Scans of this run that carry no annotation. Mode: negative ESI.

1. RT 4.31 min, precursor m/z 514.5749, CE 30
514.0824   6 / 514.1234   5 / 514.2828   1000 /
514.4847   7

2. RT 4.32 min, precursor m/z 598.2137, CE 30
100.9334   20 / 116.9283   119 / 164.8952   71 /
480.2761   11 / 496.2729   88 / 497.2806   7 /
514.2835   40 / 515.2867   21 / 516.2923   42 /
517.2866   33 / 518.2876   41 / 562.1923   25 /
580.2017   80 / 598.2122   1000

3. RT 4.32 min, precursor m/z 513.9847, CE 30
57.1436   1000

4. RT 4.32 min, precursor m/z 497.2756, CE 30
496.2724   380 / 497.0835   6 / 497.1257   6 /
497.2749   1000 / 497.4668   6

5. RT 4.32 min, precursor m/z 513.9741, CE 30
57.1436   1000

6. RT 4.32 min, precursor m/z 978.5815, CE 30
514.2828   1000 / 515.2863   615 / 516.2854   42

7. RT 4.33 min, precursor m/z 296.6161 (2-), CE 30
96.9599   84 / 98.9556   44 / 298.1168   1000 /
298.6167   227 / 496.2704   43 / 498.2742   80

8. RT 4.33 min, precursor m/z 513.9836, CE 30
57.1436   1000

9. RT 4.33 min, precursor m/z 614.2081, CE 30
116.9283   625 / 117.9284   211 / 164.8951   228 /
165.8954   103 / 512.2676   537 / 513.2709   961 /
514.2715   1000 / 515.2202   130 / 516.2299   153 /
570.2032   326 / 579.1901   495 / 580.1894   961 /
597.2006   152 / 598.1996   342

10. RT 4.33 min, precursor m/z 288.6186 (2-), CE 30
96.9600   40 / 288.6184   1000 / 478.2617   6 /
479.2652   20 / 480.2755   20 / 481.2767   6

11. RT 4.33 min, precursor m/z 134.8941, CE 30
134.8671   42 / 134.8943   1000 / 134.9213   7

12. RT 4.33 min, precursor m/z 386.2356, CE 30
75.0084   5 / 80.9650   7 / 386.2356   1000

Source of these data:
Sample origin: Mus musculus
Mass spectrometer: Thermo Orbitrap Exploris 120
Strain: C57BL/6J
Material: ileal contents
Extract: 80% methanol-water
Treatment: sodium fluoride (gavage)
Dose: 12 mg/kg
Time: 8 weeks
Project: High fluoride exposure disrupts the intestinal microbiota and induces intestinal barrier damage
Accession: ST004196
